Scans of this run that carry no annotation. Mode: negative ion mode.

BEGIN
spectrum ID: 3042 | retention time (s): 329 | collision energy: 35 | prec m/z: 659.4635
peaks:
481.2976 | 100
613.3939 | 80
480.2951 | 32
376.2406 | 18
375.2373 | 10
463.2856 | 10
462.2852 | 6
250.1760 | 5
335.2329 | 5
599.6514 | 5
190.1545 | 5
444.5264 | 5
120.1327 | 4
195.0597 | 4
169.0151 | 4
203.1686 | 4
595.3828 | 4
78.0201 | 4
END

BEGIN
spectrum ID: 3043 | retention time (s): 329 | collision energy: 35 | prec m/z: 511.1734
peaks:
333.0714 | 100
465.1686 | 88
102.9564 | 34
306.9168 | 25
315.0612 | 23
374.7417 | 15
100.0968 | 13
84.9741 | 13
157.9371 | 13
225.9984 | 12
85.0557 | 12
78.9584 | 12
END

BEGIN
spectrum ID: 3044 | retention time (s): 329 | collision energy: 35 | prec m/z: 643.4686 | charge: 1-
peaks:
597.3682 | 100
507.3198 | 99
465.2721 | 88
171.0878 | 84
641.8500 | 71
212.0063 | 71
82.9912 | 66
99.9752 | 65
137.0255 | 65
330.8938 | 64
232.0854 | 63
389.0512 | 63
136.9757 | 55
END

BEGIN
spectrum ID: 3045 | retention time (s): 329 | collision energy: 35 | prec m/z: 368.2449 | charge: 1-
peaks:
324.0915 | 100
224.0758 | 60
296.0971 | 58
268.0660 | 24
199.0448 | 23
266.0118 | 17
300.2738 | 14
183.0496 | 13
161.2027 | 12
266.2639 | 12
181.8270 | 12
142.1732 | 12
END

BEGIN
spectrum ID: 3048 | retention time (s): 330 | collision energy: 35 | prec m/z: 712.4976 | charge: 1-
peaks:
337.2578 | 100
191.0349 | 97
407.3857 | 95
108.0550 | 94
308.1277 | 94
150.1721 | 90
169.0749 | 89
184.0637 | 89
144.1784 | 88
END

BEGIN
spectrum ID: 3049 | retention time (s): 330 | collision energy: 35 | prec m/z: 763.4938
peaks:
627.5177 | 100
703.5370 | 73
717.5671 | 58
112.9848 | 26
259.1298 | 12
529.4401 | 11
565.7766 | 11
168.0420 | 11
504.0281 | 10
264.9589 | 10
436.1679 | 9
139.1394 | 8
136.0703 | 7
END

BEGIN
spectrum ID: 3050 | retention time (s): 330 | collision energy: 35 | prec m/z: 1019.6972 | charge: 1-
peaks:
833.1489 | 100
698.0223 | 98
248.1307 | 96
244.7721 | 89
129.0603 | 70
116.0553 | 66
END

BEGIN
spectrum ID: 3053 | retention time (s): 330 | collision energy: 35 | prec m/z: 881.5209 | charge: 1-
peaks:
112.9848 | 100
646.7898 | 37
685.5287 | 37
796.2295 | 33
455.0915 | 31
876.5281 | 31
671.4544 | 31
536.7303 | 29
154.1829 | 27
246.9093 | 27
267.7417 | 27
113.9619 | 21
92.1263 | 17
92.0856 | 15
99.1214 | 14
END

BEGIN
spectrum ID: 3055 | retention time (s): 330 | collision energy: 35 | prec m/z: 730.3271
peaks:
684.4363 | 100
462.2874 | 93
552.3380 | 84
594.3846 | 48
158.9755 | 34
100.9336 | 25
375.2396 | 14
115.9206 | 12
591.1188 | 9
123.0687 | 8
136.0011 | 8
552.1651 | 8
281.2034 | 7
END

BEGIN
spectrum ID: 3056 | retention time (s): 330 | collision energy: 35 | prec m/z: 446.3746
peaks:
446.3744 | 100
112.9849 | 26
163.0755 | 9
68.9952 | 7
234.9732 | 5
349.1226 | 5
335.9690 | 5
257.1197 | 5
209.8523 | 4
75.9594 | 4
END

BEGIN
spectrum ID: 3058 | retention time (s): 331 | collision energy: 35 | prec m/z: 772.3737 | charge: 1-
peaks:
594.3807 | 100
158.9744 | 71
726.4797 | 69
462.2845 | 57
100.9329 | 49
115.9199 | 32
438.4887 | 17
123.0820 | 17
564.9052 | 16
198.1240 | 15
109.8859 | 12
109.9598 | 12
143.1261 | 12
88.0959 | 7
END

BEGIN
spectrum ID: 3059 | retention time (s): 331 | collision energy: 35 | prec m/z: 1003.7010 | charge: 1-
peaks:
691.5314 | 100
257.2799 | 98
651.5399 | 96
901.2684 | 95
222.0312 | 91
191.8061 | 85
181.1145 | 84
168.8497 | 69
115.9201 | 67
129.1347 | 66
107.8447 | 62
123.0311 | 58
119.8329 | 57
116.8912 | 56
END

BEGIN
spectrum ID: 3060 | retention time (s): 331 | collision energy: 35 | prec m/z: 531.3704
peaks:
84.0084 | 100
87.9961 | 96
74.9969 | 93
83.0585 | 88
81.8820 | 85
END

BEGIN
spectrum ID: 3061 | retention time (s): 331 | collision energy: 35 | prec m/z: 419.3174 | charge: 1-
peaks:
89.0238 | 100
148.9558 | 44
357.2825 | 39
375.2718 | 30
238.2702 | 23
393.1760 | 21
269.2005 | 21
143.0229 | 21
79.9179 | 20
119.1455 | 20
189.0314 | 20
174.9549 | 19
172.1488 | 18
199.9369 | 18
END

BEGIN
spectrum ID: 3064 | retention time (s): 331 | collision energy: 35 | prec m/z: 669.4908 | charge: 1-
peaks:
255.2316 | 100
613.5389 | 53
643.9988 | 48
100.9202 | 44
END

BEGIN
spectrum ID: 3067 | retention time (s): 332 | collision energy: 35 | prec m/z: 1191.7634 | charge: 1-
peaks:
915.5975 | 100
969.6131 | 91
985.0042 | 82
258.2898 | 75
173.9628 | 74
451.2906 | 72
339.7740 | 71
195.1998 | 70
164.1230 | 69
123.0840 | 65
224.2354 | 62
175.0144 | 60
195.1547 | 59
123.0786 | 59
148.1919 | 57
135.8541 | 47
END

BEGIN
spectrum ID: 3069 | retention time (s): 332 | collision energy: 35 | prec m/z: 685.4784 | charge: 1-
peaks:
507.3172 | 100
639.4153 | 55
112.9849 | 45
651.4794 | 30
390.1893 | 28
293.2112 | 28
264.9500 | 27
619.5960 | 26
242.0761 | 24
213.1030 | 24
320.8507 | 22
END

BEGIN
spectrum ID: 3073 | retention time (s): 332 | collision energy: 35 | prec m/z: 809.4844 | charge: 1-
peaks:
158.9744 | 100
100.9329 | 95
762.4367 | 46
632.3124 | 45
115.9201 | 44
554.0400 | 39
694.3137 | 39
578.8253 | 36
272.7861 | 35
307.7565 | 33
217.9613 | 30
172.9981 | 30
130.9069 | 29
123.0532 | 27
121.1577 | 25
100.0336 | 24
101.9329 | 23
END

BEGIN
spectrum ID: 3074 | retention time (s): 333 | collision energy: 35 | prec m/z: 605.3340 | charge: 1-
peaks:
100.9330 | 100
158.9746 | 65
115.9201 | 55
112.9850 | 16
377.0513 | 12
449.1387 | 12
248.1460 | 11
79.9166 | 11
476.8054 | 11
457.2854 | 11
395.0943 | 10
327.1219 | 10
END

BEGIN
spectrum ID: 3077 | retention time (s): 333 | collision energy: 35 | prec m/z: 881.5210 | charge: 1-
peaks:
383.0752 | 100
622.6818 | 96
535.3177 | 95
392.7517 | 85
271.3388 | 82
116.1175 | 56
110.9146 | 51
93.8886 | 46
END

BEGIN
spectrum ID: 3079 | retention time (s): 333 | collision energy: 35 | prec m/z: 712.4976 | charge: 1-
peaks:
435.4629 | 100
400.9401 | 100
186.0225 | 96
483.6982 | 89
112.9861 | 84
END

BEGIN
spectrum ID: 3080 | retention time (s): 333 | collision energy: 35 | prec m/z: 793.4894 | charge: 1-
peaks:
158.9744 | 100
100.9329 | 96
115.9197 | 57
747.3923 | 35
251.0739 | 34
531.0698 | 32
313.2543 | 30
564.8063 | 30
143.8367 | 20
138.8415 | 18
96.0275 | 16
100.9361 | 15
END

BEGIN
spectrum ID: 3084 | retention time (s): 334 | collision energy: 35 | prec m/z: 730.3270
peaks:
684.4362 | 100
552.3373 | 78
462.2874 | 77
594.3862 | 67
158.9756 | 41
100.9337 | 35
115.9205 | 17
480.2959 | 14
707.0710 | 11
441.1700 | 11
179.8328 | 11
441.1154 | 11
132.9753 | 10
225.9839 | 10
129.9470 | 10
558.2825 | 10
END

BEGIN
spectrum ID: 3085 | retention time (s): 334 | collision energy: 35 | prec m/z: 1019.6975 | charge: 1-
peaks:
359.1041 | 100
303.0369 | 91
565.4125 | 89
467.5350 | 85
390.0134 | 80
256.9859 | 78
242.1348 | 70
118.8529 | 63
133.8346 | 62
END

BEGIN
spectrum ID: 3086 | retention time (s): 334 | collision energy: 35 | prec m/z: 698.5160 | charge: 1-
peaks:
302.1956 | 100
450.1263 | 100
216.0576 | 93
528.2804 | 86
181.8940 | 86
244.7316 | 84
257.9352 | 83
473.0983 | 79
END

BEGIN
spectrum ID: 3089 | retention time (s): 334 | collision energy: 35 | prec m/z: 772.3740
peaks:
594.3815 | 100
158.9744 | 76
462.2839 | 72
100.9329 | 55
726.4803 | 47
115.9200 | 42
375.2355 | 23
341.0877 | 22
196.9873 | 21
261.0077 | 21
191.1576 | 21
408.7644 | 21
299.2853 | 20
383.0352 | 20
769.0892 | 20
203.8071 | 19
170.0942 | 19
171.0922 | 16
110.8791 | 14
141.9348 | 13
END

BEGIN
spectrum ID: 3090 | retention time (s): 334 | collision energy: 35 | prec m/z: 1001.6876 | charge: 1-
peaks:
953.2636 | 100
281.2468 | 84
411.0929 | 79
264.2677 | 79
243.1389 | 76
222.7914 | 73
98.0399 | 36
END

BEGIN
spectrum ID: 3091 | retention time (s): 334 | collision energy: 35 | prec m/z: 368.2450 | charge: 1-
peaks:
324.0913 | 100
296.0967 | 68
224.0758 | 65
268.0658 | 35
199.0442 | 25
156.9978 | 22
72.8931 | 17
78.9937 | 14
184.9263 | 14
325.1429 | 14
END

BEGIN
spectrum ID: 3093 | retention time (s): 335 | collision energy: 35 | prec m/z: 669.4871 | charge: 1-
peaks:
194.1791 | 100
599.0807 | 97
653.8649 | 94
469.0247 | 94
188.1160 | 90
79.0776 | 89
END

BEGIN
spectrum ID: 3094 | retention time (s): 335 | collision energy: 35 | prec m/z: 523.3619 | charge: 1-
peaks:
112.9852 | 100
98.1041 | 85
512.2902 | 77
83.9724 | 75
448.2339 | 75
180.9414 | 68
END

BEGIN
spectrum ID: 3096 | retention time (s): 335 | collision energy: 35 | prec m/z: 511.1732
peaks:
333.0713 | 100
465.1693 | 88
315.0615 | 38
102.9562 | 35
238.9303 | 26
238.8699 | 22
112.9853 | 21
99.9784 | 18
225.9986 | 17
170.0156 | 17
387.3263 | 17
332.0464 | 16
226.2157 | 15
END

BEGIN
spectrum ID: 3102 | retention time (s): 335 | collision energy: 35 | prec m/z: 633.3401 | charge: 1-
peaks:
173.4036 | 100
147.3063 | 50
147.3167 | 44
147.2981 | 26
147.3264 | 25
147.3351 | 21
88.8123 | 16
628.6993 | 15
110.3799 | 14
80.0830 | 13
86.8285 | 12
87.2993 | 12
140.2832 | 12
140.9524 | 12
END

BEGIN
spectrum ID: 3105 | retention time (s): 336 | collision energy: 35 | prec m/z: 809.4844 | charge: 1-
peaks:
158.9744 | 100
100.9329 | 74
115.9199 | 47
780.1934 | 20
679.4500 | 19
371.2813 | 18
123.1468 | 17
178.9736 | 15
124.0307 | 13
END

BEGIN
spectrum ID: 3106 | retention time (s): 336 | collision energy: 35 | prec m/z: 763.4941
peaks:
627.5176 | 100
717.5665 | 50
703.5363 | 27
112.9850 | 16
240.0907 | 9
759.5615 | 9
515.1754 | 9
678.7098 | 8
255.1375 | 8
461.3108 | 8
240.2362 | 8
237.2498 | 7
381.6943 | 7
137.0539 | 6
121.8756 | 5
92.9054 | 4
END

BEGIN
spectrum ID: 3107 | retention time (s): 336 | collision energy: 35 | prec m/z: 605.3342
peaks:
158.9746 | 100
100.9328 | 93
115.9200 | 55
503.8159 | 18
277.2943 | 16
206.2472 | 16
554.7155 | 15
571.8532 | 15
505.8094 | 14
134.1469 | 14
141.9261 | 13
490.1603 | 13
END

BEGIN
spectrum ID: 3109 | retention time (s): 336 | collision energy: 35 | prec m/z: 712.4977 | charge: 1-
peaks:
600.2989 | 100
683.2026 | 90
702.3217 | 85
635.8359 | 81
456.3193 | 79
103.9510 | 73
END

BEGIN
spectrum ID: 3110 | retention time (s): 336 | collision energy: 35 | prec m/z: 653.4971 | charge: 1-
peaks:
475.0645 | 100
123.0068 | 88
165.1125 | 88
137.0265 | 80
END

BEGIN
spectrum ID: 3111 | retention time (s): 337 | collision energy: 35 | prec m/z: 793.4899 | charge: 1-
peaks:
100.9329 | 100
158.9744 | 95
115.9199 | 48
493.7085 | 23
373.7802 | 22
183.9434 | 22
777.3109 | 21
162.8944 | 17
186.9577 | 17
147.1267 | 16
143.8248 | 15
END

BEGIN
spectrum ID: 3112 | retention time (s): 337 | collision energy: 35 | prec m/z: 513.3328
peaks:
351.3039 | 100
195.8417 | 99
181.1994 | 94
91.9642 | 93
END

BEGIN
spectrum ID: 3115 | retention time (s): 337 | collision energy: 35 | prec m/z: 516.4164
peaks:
122.9905 | 100
75.9792 | 76
319.3862 | 71
169.8889 | 71
170.1663 | 64
END

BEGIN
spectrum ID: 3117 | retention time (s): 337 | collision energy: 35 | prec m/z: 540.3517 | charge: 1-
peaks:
198.0586 | 100
421.2856 | 96
428.7847 | 89
222.8078 | 86
350.1090 | 78
END

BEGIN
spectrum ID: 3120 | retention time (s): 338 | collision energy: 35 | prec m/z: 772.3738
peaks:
594.3807 | 100
462.2843 | 77
158.9745 | 74
726.4775 | 58
100.9328 | 53
115.9199 | 42
447.0788 | 18
684.2101 | 18
231.0207 | 16
615.7749 | 15
123.1527 | 11
109.8717 | 10
99.0380 | 9
94.8911 | 7
END

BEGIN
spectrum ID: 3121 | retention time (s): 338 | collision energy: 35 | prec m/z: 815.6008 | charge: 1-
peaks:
815.6000 | 100
281.2471 | 26
647.3345 | 22
413.9410 | 18
424.0011 | 17
197.1174 | 16
160.1415 | 14
115.0933 | 12
99.1348 | 11
END

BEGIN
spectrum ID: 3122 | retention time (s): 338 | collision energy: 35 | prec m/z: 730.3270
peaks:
684.4352 | 100
552.3389 | 69
462.2879 | 64
594.3857 | 53
158.9755 | 34
100.9337 | 28
115.9204 | 18
375.2412 | 10
230.8051 | 10
93.0964 | 9
243.9700 | 9
384.0229 | 9
129.0237 | 8
129.8501 | 7
END

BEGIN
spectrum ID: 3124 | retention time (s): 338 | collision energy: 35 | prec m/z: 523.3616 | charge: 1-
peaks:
112.9849 | 100
204.8921 | 83
106.9443 | 75
122.0587 | 74
276.8123 | 72
END

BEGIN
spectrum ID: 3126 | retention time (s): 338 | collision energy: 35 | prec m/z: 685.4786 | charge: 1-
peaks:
507.3191 | 100
639.4159 | 87
112.9848 | 75
477.2786 | 44
170.1162 | 43
274.3172 | 40
322.1381 | 40
179.1793 | 39
206.9058 | 38
END

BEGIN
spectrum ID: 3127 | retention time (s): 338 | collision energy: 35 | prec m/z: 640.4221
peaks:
158.9745 | 100
100.9329 | 78
115.9201 | 66
389.3077 | 22
418.0613 | 20
235.9683 | 19
211.2678 | 19
115.0626 | 19
159.1808 | 18
457.4795 | 18
END

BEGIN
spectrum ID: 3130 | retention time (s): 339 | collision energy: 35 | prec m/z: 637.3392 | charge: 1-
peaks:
158.9744 | 100
100.9330 | 77
115.9202 | 42
339.3370 | 14
379.3838 | 14
351.8362 | 13
330.7596 | 13
255.0155 | 13
184.9805 | 12
123.0123 | 12
END

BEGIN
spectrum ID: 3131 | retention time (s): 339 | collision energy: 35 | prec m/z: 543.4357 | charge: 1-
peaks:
211.0632 | 100
215.8764 | 60
439.7133 | 55
147.1343 | 47
276.7881 | 43
77.9329 | 43
END

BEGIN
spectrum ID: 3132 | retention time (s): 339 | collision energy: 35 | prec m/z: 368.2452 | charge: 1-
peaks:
324.0915 | 100
224.0760 | 61
296.0972 | 59
199.0445 | 35
183.0497 | 27
156.9980 | 16
267.0776 | 16
248.8508 | 16
139.9776 | 15
72.9998 | 14
180.1716 | 14
END

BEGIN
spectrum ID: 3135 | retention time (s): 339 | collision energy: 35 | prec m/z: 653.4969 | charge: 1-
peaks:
173.4025 | 100
173.4119 | 39
163.3923 | 8
86.3792 | 7
85.9728 | 7
80.3693 | 7
130.5498 | 7
82.3529 | 7
86.2821 | 6
END

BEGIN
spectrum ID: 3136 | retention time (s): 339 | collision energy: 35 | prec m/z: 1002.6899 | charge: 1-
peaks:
466.0512 | 100
424.1780 | 99
803.9414 | 91
891.4711 | 89
337.2097 | 88
540.9274 | 85
201.8088 | 81
207.0086 | 74
END

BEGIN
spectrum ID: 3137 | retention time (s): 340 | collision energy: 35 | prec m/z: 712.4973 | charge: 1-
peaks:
429.9821 | 100
542.7545 | 99
571.0264 | 95
698.2786 | 95
452.7317 | 95
214.0954 | 94
133.8621 | 93
449.7470 | 92
313.9557 | 82
END

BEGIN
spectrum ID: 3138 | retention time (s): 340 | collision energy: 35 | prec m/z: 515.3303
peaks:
174.9551 | 100
242.9420 | 53
146.9605 | 20
310.9305 | 13
END

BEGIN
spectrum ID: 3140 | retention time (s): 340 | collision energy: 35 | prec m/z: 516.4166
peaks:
173.4083 | 100
173.3991 | 21
70.2477 | 10
501.8447 | 9
326.3441 | 9
200.3801 | 9
135.5705 | 9
72.4535 | 8
135.5765 | 8
78.1616 | 7
END

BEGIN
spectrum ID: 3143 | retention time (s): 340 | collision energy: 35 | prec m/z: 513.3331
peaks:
419.3515 | 100
336.8037 | 73
462.2721 | 66
123.1626 | 66
136.1589 | 55
END

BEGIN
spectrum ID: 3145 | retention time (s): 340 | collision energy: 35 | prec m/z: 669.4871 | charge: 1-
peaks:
342.3721 | 100
163.0484 | 98
417.9537 | 97
490.4827 | 97
482.8857 | 89
251.7928 | 88
624.6051 | 88
405.1503 | 87
455.4946 | 81
291.7475 | 79
136.1564 | 78
281.1099 | 77
103.8613 | 75
180.8501 | 75
END

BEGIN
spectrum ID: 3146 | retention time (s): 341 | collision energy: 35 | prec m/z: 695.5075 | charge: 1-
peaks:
281.2466 | 100
123.1452 | 97
209.9721 | 96
529.8463 | 87
188.2143 | 85
291.8827 | 83
209.2339 | 74
121.0190 | 72
205.8619 | 70
END

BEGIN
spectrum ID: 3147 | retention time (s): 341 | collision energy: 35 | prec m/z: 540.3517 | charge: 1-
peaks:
173.4045 | 100
325.3669 | 12
153.7772 | 11
412.0421 | 11
105.5493 | 11
146.5975 | 10
307.5360 | 10
219.5302 | 10
85.5023 | 10
247.4859 | 9
END

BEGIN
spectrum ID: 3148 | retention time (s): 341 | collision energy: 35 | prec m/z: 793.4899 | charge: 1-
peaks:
158.9745 | 100
100.9329 | 71
665.0259 | 68
458.2432 | 61
606.6614 | 59
596.5871 | 59
329.9069 | 58
141.1261 | 57
368.4185 | 50
123.1368 | 48
126.9428 | 41
107.9148 | 35
89.0865 | 31
103.9254 | 30
89.9511 | 28
END

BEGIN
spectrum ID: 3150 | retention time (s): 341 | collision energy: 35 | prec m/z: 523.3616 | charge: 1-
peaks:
173.4085 | 100
173.3991 | 31
105.6156 | 12
252.2131 | 10
371.5145 | 8
188.6665 | 8
220.9867 | 8
102.5163 | 8
162.0367 | 8
81.4358 | 8
214.5638 | 7
337.5863 | 7
95.8447 | 7
END

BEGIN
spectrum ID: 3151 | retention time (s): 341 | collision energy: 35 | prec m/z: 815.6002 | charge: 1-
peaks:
815.6012 | 100
253.2152 | 22
687.8197 | 18
346.9408 | 16
188.9691 | 16
438.9000 | 15
150.8901 | 13
140.1316 | 13
END

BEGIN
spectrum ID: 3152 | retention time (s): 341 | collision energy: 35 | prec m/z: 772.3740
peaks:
594.3811 | 100
462.2841 | 70
100.9329 | 61
726.4774 | 55
158.9742 | 44
712.5475 | 43
115.9200 | 31
375.2349 | 20
389.3952 | 16
711.4742 | 16
188.1593 | 15
578.7600 | 14
150.9597 | 12
101.0313 | 10
END

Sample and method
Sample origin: Homo sapiens
Acquired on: Obitrap ID-X Tribrid
Clinical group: deceased body donor
Decomposition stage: Fresh
Time: 2-10 days (fresh, pre-placement)
Material: tibial bone
Method: HILIC, negative ESI, metabolomics
Data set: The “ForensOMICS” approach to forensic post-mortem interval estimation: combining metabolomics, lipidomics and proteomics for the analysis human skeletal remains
